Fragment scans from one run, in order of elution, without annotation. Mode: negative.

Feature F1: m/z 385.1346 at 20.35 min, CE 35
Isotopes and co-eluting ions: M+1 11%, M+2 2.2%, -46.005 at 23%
mz, intensity
339.1664, 100

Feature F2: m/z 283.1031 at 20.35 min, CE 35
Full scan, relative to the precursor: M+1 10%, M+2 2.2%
mz, intensity
237.0856, 100

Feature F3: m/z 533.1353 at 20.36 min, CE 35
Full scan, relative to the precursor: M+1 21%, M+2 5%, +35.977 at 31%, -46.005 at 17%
mz, intensity
190.9514, 46
295.0890, 41
298.9245, 20
329.2158, 15
343.0363, 18
359.0435, 11
387.1466, 18
399.3584, 6
442.8224, 9
458.8917, 14
488.8943, 9
515.0536, 100

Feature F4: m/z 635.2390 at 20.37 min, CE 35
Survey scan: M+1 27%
mz, intensity
293.0510, 4
295.1858, 100
352.9337, 2
405.1284, 3
443.1364, 79
501.3387, 12
588.7987, 2
591.3747, 4

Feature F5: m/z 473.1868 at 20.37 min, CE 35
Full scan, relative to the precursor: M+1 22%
mz, intensity
133.0800, 42
158.9919, 8
266.9598, 15
295.2761, 30
341.2230, 12
368.8320, 11
375.3634, 7
381.7450, 19
385.1385, 8
386.9391, 15
427.0965, 100
440.7795, 19
455.2512, 47
456.1864, 11

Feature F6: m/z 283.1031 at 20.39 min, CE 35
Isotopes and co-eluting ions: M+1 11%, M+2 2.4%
mz, intensity
237.1502, 100

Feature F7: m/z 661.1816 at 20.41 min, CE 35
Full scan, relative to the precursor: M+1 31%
mz, intensity
453.2498, 15
471.1705, 72
472.2927, 52
513.1860, 24
540.1063, 20
567.1898, 16
568.3258, 14
585.2423, 39
586.3821, 29
620.2077, 13
629.2316, 79
630.3187, 100
643.2679, 21
644.2596, 19

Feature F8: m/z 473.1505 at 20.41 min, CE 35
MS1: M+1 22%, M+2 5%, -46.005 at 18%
mz, intensity
133.0765, 32
191.0076, 13
269.0259, 16
283.2457, 9
295.0917, 11
317.2619, 11
341.2346, 10
353.1809, 33
357.0036, 10
383.0981, 13
397.0648, 8
426.9782, 100
454.8480, 13
455.4613, 38

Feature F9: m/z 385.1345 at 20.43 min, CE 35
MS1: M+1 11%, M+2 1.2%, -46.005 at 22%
mz, intensity
340.1511, 100

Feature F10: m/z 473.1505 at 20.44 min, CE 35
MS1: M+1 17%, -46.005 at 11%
mz, intensity
133.0781, 15
268.1953, 10
338.7704, 21
341.3005, 21
353.2048, 16
378.2810, 19
382.8299, 16
387.1682, 18
389.0404, 13
391.2946, 17
419.1649, 14
427.0766, 100
453.1634, 29
455.1915, 55

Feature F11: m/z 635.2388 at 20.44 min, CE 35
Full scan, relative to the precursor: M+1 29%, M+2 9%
mz, intensity
295.1482, 100
394.9419, 15
443.0945, 74
501.2808, 4
503.2848, 7
523.2414, 3
529.2254, 2
575.0684, 8
589.1819, 6
617.0637, 23

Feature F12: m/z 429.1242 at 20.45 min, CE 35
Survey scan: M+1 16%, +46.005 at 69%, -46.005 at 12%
mz, intensity
339.2335, 32
341.1725, 6
383.0697, 100
383.6861, 2
410.9250, 4

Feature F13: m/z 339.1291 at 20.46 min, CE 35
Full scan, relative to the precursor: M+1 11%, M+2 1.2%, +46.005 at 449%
mz, intensity
100.9704, 2
161.0274, 7
162.1013, 2
207.0590, 100
208.0577, 33

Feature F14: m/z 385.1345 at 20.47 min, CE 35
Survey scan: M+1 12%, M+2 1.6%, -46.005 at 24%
mz, intensity
339.4910, 15
340.1920, 100

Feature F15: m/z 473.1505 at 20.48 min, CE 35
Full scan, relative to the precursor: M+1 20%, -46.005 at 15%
mz, intensity
133.0381, 14
269.1238, 9
320.9212, 7
340.1848, 8
340.8858, 16
353.1633, 7
367.2809, 6
410.6919, 7
412.2850, 7
426.3877, 12
427.1332, 100
429.7506, 7
455.1982, 40
456.1667, 6

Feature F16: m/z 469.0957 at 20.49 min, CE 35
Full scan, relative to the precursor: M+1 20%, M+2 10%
mz, intensity
218.9827, 3
249.2116, 5
307.1725, 8
308.2724, 2
316.9978, 3
335.0730, 5
339.2611, 45
369.1579, 5
385.0148, 97
393.1459, 3
407.2991, 3
422.4029, 24
423.1309, 100
424.4536, 4

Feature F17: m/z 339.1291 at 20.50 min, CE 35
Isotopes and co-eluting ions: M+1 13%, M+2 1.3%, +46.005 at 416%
mz, intensity
100.9658, 2
161.0043, 8
207.0365, 100
208.1224, 33
233.1157, 2

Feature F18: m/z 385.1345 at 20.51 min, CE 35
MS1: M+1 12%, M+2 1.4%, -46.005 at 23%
mz, intensity
339.1812, 9
340.2043, 100

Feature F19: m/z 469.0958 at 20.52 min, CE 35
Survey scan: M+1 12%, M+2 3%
mz, intensity
219.0410, 5
249.1236, 7
278.0445, 6
320.1639, 4
320.8244, 4
329.2611, 3
339.2224, 55
341.1472, 3
365.0876, 3
385.0585, 78
393.2401, 5
422.3328, 13
423.0644, 100
425.2708, 8

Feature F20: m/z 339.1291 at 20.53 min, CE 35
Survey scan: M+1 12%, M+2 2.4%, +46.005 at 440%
mz, intensity
160.9769, 7
162.0471, 3
207.0568, 100
208.1044, 31

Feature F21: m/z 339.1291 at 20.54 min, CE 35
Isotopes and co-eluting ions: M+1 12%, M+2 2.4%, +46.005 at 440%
mz, intensity
112.9066, 11
118.9619, 7
130.9104, 5
142.9989, 9
148.8618, 3
160.9753, 20
162.0645, 7
179.0146, 48
207.0800, 80
208.0428, 100
209.0985, 38
294.1749, 4
295.1837, 8
297.0410, 3

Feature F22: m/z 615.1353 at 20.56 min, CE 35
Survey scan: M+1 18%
mz, intensity
179.0689, 4
210.2002, 2
254.0331, 14
272.1513, 36
290.0170, 5
306.0970, 21
308.0739, 100
341.9926, 37
485.6712, 6
486.2913, 33
597.2863, 19

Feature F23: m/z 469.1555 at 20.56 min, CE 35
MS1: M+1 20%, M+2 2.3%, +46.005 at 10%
mz, intensity
219.2015, 5
230.8951, 5
249.2303, 13
305.2720, 2
335.2381, 2
339.2447, 62
341.1030, 3
358.2535, 2
385.0315, 100
393.0640, 4
407.1213, 3
422.9806, 95
424.9368, 3

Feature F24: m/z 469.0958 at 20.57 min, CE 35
mz, intensity
249.0843, 8
337.0847, 3
339.1512, 64
381.4489, 4
385.0971, 100
393.2171, 3
423.0594, 96
425.1896, 4
451.0518, 3

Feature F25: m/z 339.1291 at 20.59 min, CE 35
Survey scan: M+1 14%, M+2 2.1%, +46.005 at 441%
mz, intensity
161.0282, 7
207.0391, 100
233.1592, 2
293.1190, 2

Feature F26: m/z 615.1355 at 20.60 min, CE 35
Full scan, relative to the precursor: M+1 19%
mz, intensity
179.0692, 4
210.1447, 4
254.1422, 14
272.1076, 30
290.1441, 4
306.0223, 17
307.1770, 3
308.1400, 100
342.1341, 40
485.2927, 3
486.2412, 33
597.2659, 17

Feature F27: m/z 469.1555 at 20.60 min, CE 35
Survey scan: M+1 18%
mz, intensity
339.2522, 53
383.0917, 3
385.0256, 91
393.2556, 3
422.9100, 100

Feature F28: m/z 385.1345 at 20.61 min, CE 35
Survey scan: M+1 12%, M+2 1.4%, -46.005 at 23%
mz, intensity
153.0591, 4
225.0675, 5
339.2545, 4
340.2312, 22
341.2590, 100

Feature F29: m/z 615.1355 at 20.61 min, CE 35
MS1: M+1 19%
mz, intensity
179.0274, 4
210.1327, 3
254.0636, 14
272.1442, 35
290.0650, 4
306.1292, 15
308.1188, 100
309.1137, 16
342.0372, 45
343.0485, 6
486.1910, 40
487.2717, 7
597.1904, 20
598.1519, 4

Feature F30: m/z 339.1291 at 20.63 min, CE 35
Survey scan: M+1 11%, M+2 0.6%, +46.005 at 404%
mz, intensity
161.0260, 7
207.0441, 100

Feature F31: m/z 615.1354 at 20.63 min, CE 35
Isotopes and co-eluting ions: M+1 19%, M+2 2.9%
mz, intensity
179.0304, 3
210.1316, 4
254.0730, 10
272.2002, 30
290.1614, 5
306.1001, 18
308.1567, 100
342.0356, 39
486.1058, 32
596.7239, 4
597.3456, 12

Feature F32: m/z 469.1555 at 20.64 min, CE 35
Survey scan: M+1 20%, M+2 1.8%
mz, intensity
219.1016, 3
249.0675, 4
339.2878, 88
364.8871, 3
385.1069, 92
422.9412, 100
425.1157, 4

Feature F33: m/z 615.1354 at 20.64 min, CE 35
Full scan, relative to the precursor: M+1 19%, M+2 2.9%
mz, intensity
179.0881, 3
210.1582, 3
254.2207, 13
272.2140, 34
273.2280, 4
290.1141, 5
306.1948, 14
308.1055, 100
309.1992, 11
342.0670, 43
343.1257, 5
486.1348, 38
487.1369, 4
597.1705, 19

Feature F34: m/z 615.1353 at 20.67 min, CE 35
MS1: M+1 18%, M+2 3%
mz, intensity
178.9349, 3
254.1060, 10
272.0870, 34
273.1451, 3
290.0984, 4
306.1011, 15
308.0763, 100
309.1031, 12
342.0488, 42
343.1005, 6
486.1451, 31
487.1945, 6
597.1964, 16
598.2039, 4

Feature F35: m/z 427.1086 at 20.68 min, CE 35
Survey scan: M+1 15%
mz, intensity
329.1088, 3
339.2686, 9
341.1938, 4
381.3129, 6
383.1534, 100
408.1899, 2
409.3102, 4

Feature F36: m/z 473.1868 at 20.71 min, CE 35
mz, intensity
132.9714, 75
190.8362, 20
268.9438, 18
341.2294, 62
342.2765, 52
343.2628, 31
381.2924, 19
383.0860, 51
387.0742, 43
389.1417, 16
400.0155, 20
426.9114, 100
453.1866, 33
455.2572, 37

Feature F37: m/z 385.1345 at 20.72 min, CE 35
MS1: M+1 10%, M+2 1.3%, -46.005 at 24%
mz, intensity
153.0760, 4
225.0288, 4
339.1780, 4
340.4232, 15
341.1857, 100

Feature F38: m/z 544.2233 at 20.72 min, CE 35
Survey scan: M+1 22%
mz, intensity
166.1916, 5
204.0988, 100
277.0092, 9
281.8104, 10
384.4000, 13
415.1547, 11
425.0389, 8
460.1167, 27
482.5209, 5
498.4896, 11
509.2202, 13
526.2189, 4

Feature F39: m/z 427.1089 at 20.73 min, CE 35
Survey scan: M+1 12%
mz, intensity
329.1831, 3
339.1559, 22
341.2504, 3
381.2000, 4
383.2356, 100
409.1856, 13

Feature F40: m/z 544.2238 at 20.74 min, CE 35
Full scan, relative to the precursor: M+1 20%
mz, intensity
203.9940, 100
355.4131, 6
368.0865, 27
401.1974, 8
423.2054, 15
498.3617, 5
500.9265, 10
526.4213, 34
527.2480, 21

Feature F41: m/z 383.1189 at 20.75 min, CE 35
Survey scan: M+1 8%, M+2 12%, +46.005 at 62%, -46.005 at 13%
mz, intensity
112.9965, 46
129.0020, 6
145.0576, 4
156.9726, 9
161.0435, 20
175.0012, 38
207.1602, 89
247.1583, 6
251.0421, 8
290.9667, 4
321.2827, 24
323.1507, 55
341.1955, 24
365.2135, 100

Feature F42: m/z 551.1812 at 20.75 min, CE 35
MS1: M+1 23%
mz, intensity
208.8237, 33
211.0530, 32
255.0744, 5
271.0217, 5
349.1170, 6
358.8680, 24
383.3363, 100
394.6724, 6
417.0917, 15
455.1115, 28
467.0566, 19
505.0992, 12
522.9933, 6
533.2615, 43

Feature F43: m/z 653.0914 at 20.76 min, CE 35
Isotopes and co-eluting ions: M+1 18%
mz, intensity
235.0349, 3
252.0944, 5
272.1575, 4
292.0982, 3
308.2244, 6
310.2117, 26
344.0487, 100
346.1519, 60
380.1138, 43
506.0820, 4
523.5844, 6
524.2028, 51
634.5684, 4
635.3007, 42

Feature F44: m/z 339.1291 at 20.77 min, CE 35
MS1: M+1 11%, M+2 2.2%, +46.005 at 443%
mz, intensity
101.0801, 3
112.9896, 6
113.9745, 3
130.9101, 3
142.9981, 5
160.9125, 10
162.0632, 7
163.0231, 2
178.9516, 19
207.0295, 72
208.0196, 100
209.1171, 25
295.1983, 3
323.2000, 2

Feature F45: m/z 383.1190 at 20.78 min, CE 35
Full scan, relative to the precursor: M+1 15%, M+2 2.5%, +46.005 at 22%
mz, intensity
112.9774, 71
128.9595, 7
157.0217, 22
161.0686, 10
174.9618, 48
207.0592, 100
247.0432, 7
265.1917, 11
307.0092, 7
321.2133, 43
323.1149, 78
337.0239, 6
341.1230, 11
365.1685, 92

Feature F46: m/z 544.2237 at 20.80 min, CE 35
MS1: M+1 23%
mz, intensity
181.2149, 6
204.1845, 100
338.3450, 14
412.2714, 15
413.2064, 26
424.4254, 5
436.2435, 11
484.0656, 11
497.7066, 6
526.4154, 34

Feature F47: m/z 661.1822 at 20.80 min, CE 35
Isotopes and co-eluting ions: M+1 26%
mz, intensity
316.9022, 3
411.3068, 6
435.1267, 3
453.2729, 6
471.1964, 71
495.2156, 5
513.2845, 18
567.2912, 14
569.4457, 2
585.3591, 46
601.2346, 10
619.3488, 9
629.3023, 100
643.3477, 27

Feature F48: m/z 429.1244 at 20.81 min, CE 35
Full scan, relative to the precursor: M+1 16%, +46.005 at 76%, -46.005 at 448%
mz, intensity
261.0233, 3
339.2632, 100
341.1835, 15
383.1214, 66
385.1676, 4
411.1956, 3

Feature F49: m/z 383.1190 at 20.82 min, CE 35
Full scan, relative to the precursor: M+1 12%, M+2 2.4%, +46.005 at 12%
mz, intensity
112.9922, 30
129.0156, 5
156.9875, 20
158.9799, 4
160.9475, 25
175.0627, 49
207.1781, 100
265.0444, 7
321.2070, 31
323.1323, 74
337.1292, 5
341.2291, 12
347.2598, 6
365.2916, 93

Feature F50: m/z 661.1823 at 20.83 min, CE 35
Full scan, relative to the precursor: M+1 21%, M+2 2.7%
mz, intensity
411.1846, 7
435.2584, 3
453.2517, 8
471.3390, 78
495.2875, 4
513.3439, 28
525.2800, 3
567.2971, 14
585.3073, 56
601.3313, 9
619.2924, 9
629.3058, 100
643.3245, 33

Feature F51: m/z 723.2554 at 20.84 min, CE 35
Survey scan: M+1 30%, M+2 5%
mz, intensity
373.2701, 3
380.7529, 16
383.2991, 100
384.1545, 54
525.5089, 7
576.0608, 7
620.4706, 6
659.8753, 9
703.3305, 32
704.3410, 17
705.1681, 18
706.3096, 7

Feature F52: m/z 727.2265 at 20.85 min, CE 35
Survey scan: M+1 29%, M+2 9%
mz, intensity
383.1084, 9
384.2020, 3
385.3138, 6
387.0934, 100

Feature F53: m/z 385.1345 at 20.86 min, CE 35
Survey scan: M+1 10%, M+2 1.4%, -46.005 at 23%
mz, intensity
339.1820, 100

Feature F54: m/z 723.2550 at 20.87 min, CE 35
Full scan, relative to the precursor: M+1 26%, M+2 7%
mz, intensity
351.0966, 5
382.0316, 18
383.0373, 37
384.1423, 100
554.1960, 2
561.9991, 11
592.2598, 5
620.1097, 11
632.1760, 13
677.1066, 9
703.3387, 25
704.4307, 28

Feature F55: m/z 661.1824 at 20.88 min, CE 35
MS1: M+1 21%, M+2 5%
mz, intensity
411.2372, 3
435.2805, 3
453.2016, 4
471.2816, 72
495.2365, 6
513.2580, 16
567.2701, 14
585.3674, 43
601.3284, 12
611.2134, 3
617.3741, 4
619.3543, 9
629.2853, 100
643.2369, 26

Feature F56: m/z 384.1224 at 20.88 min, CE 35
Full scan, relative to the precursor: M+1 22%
mz, intensity
113.1268, 52
114.0405, 23
161.0768, 10
175.0312, 22
176.1157, 15
194.1901, 10
207.1686, 88
208.0592, 45
266.2048, 17
322.1731, 54
323.3971, 27
324.1625, 36
348.2168, 14
366.1778, 100

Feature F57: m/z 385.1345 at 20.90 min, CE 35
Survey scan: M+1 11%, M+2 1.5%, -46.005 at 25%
mz, intensity
339.1802, 100

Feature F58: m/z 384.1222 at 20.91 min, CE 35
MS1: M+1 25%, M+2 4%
mz, intensity
113.0702, 28
114.0274, 19
156.9735, 11
175.0983, 27
176.0670, 10
207.0174, 53
208.1567, 39
248.1241, 10
266.2403, 11
322.0492, 53
323.0833, 29
324.2115, 87
365.2391, 10
366.1858, 100

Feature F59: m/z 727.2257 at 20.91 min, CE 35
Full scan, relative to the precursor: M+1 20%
mz, intensity
225.1052, 4
383.2707, 15
384.2457, 16
385.3063, 4
387.1336, 100

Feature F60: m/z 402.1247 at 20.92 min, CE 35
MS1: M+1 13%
mz, intensity
255.9272, 15
269.2893, 3
356.0876, 100
358.0791, 10
366.1974, 2
383.9834, 18

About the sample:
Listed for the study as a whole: Petroselinum crispum, blank sample
Acquired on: LTQ-FT (Thermo Fisher Scientific)
Sample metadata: treatment: cultivation shelf grown, 34S labeled; organism: Petroselinum crispum; tissue: shoot; cultivar: Paramount
Study: LC-MS analysis of parsley
Repository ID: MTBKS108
